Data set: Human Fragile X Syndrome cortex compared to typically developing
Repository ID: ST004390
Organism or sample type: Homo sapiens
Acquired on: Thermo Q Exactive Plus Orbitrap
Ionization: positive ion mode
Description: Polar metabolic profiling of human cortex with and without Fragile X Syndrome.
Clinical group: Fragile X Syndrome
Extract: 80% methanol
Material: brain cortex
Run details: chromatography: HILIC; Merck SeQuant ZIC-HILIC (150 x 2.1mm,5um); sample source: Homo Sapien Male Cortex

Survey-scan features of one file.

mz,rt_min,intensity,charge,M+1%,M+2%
72.081,7.04,1.0e6,-,-,-
95.050,7.04,6.5e5,-,-,-
88.076,7.06,3.0e6,-,-,-
134.081,7.08,7.6e5,-,-,-
217.155,7.11,1.0e6,1,14,-
175.058,7.13,2.7e6,1,5,-
111.092,7.13,1.4e6,-,-,-
98.985,7.13,1.0e6,-,-,-
307.065,7.13,6.7e5,-,-,-
104.071,7.16,9.5e5,-,-,-
122.081,7.16,8.7e5,-,-,-
153.041,7.18,9.3e5,-,-,-
162.112,7.20,1.4e8,1,8,1
146.118,7.20,8.1e6,1,7,-
385.129,7.20,6.6e6,1,16,5
160.133,7.20,2.0e6,1,8,6
173.092,7.28,6.4e6,1,8,-
88.076,7.28,2.9e6,-,-,-
244.129,7.30,1.2e6,1,9,-
175.108,7.30,6.6e5,-,-,-
104.071,7.45,2.4e6,1,4,-
203.103,7.45,1.3e6,1,10,-
269.040,7.47,8.2e5,1,6,-
299.171,7.47,6.5e5,1,15,-
247.058,7.49,3.0e6,1,7,2
262.128,7.49,2.4e6,1,11,-
168.077,7.49,6.6e5,-,-,-
98.985,7.52,1.4e6,-,-,-
111.092,7.59,1.8e6,-,-,-
254.069,7.59,1.1e6,1,9,-
122.027,7.59,7.6e5,-,-,-
157.080,7.62,2.0e6,-,-,-
139.123,7.62,1.5e6,-,-,-
155.154,7.62,1.3e6,-,-,-
185.111,7.62,7.3e5,-,-,-
215.154,7.62,7.3e5,-,-,-
205.068,7.66,9.1e6,1,6,1
233.063,7.66,1.3e6,1,8,-
241.129,7.66,7.0e5,1,11,-
110.072,7.71,1.1e6,-,-,-
247.140,7.74,3.5e6,-,-,-
191.103,7.76,4.4e6,1,6,-
120.066,7.78,4.7e6,-,-,-
203.223,7.78,1.4e6,-,-,-
176.092,7.81,4.1e6,1,7,-
274.092,7.81,2.5e6,1,14,-
290.134,7.81,6.3e5,-,-,-
104.107,7.83,6.8e6,-,-,-
280.092,7.83,3.4e6,1,11,-
310.113,7.83,1.5e6,1,13,-
292.102,7.83,1.2e6,1,12,-
336.087,7.86,2.5e6,-,-,-
255.145,7.86,1.6e6,1,14,-
110.072,7.88,7.2e6,1,5,-
258.110,7.90,2.1e8,1,8,1
156.077,7.90,1.9e7,1,11,-
74.061,7.90,2.2e6,-,-,-
296.066,7.90,1.1e6,-,-,-
259.107,7.90,7.5e5,-,-,-
90.055,7.93,2.2e7,1,1,-
120.066,7.93,7.4e6,1,6,-
104.107,7.93,6.6e6,-,-,-
102.055,7.93,2.1e6,-,-,-
362.083,7.93,1.6e6,-,-,-
184.073,7.93,1.2e6,-,-,-
515.213,7.95,1.8e6,1,23,-
133.074,7.98,1.2e7,-,-,-
284.106,7.98,1.0e6,-,-,-
389.179,8.00,4.2e6,1,17,-
348.070,8.00,2.6e6,1,14,-
132.103,8.00,7.6e5,-,-,-
114.066,8.02,1.3e7,-,-,-
132.071,8.05,1.3e7,-,-,-
132.069,8.05,4.6e6,-,-,-
133.074,8.09,2.0e7,-,-,-
132.072,8.09,1.4e7,-,-,-
132.060,8.09,5.3e6,-,-,-
132.092,8.09,4.1e6,-,-,-
91.059,8.09,1.8e6,-,-,-
132.073,8.12,1.3e7,-,-,-
132.082,8.12,1.2e7,-,-,-
132.086,8.14,2.2e6,-,-,-
132.027,8.14,1.8e6,-,-,-
115.070,8.17,8.8e5,-,-,-
115.051,8.17,8.8e5,-,-,-
132.077,8.19,1.8e9,1,0,-
133.080,8.19,8.1e7,1,10,1
90.055,8.19,4.0e7,-,-,-
263.146,8.19,2.3e7,1,10,-
147.076,8.19,7.6e6,-,-,-
525.285,8.19,1.1e6,-,-,-
87.056,8.19,8.6e5,-,-,-
84.045,8.21,4.5e6,-,-,-
114.066,8.24,1.8e7,-,-,-
132.087,8.24,3.2e6,-,-,-
132.065,8.24,2.6e6,-,-,-
133.074,8.26,1.9e7,-,-,-
132.089,8.26,1.9e6,-,-,-
147.076,8.28,4.9e7,-,-,-
157.079,8.33,1.7e7,-,-,-
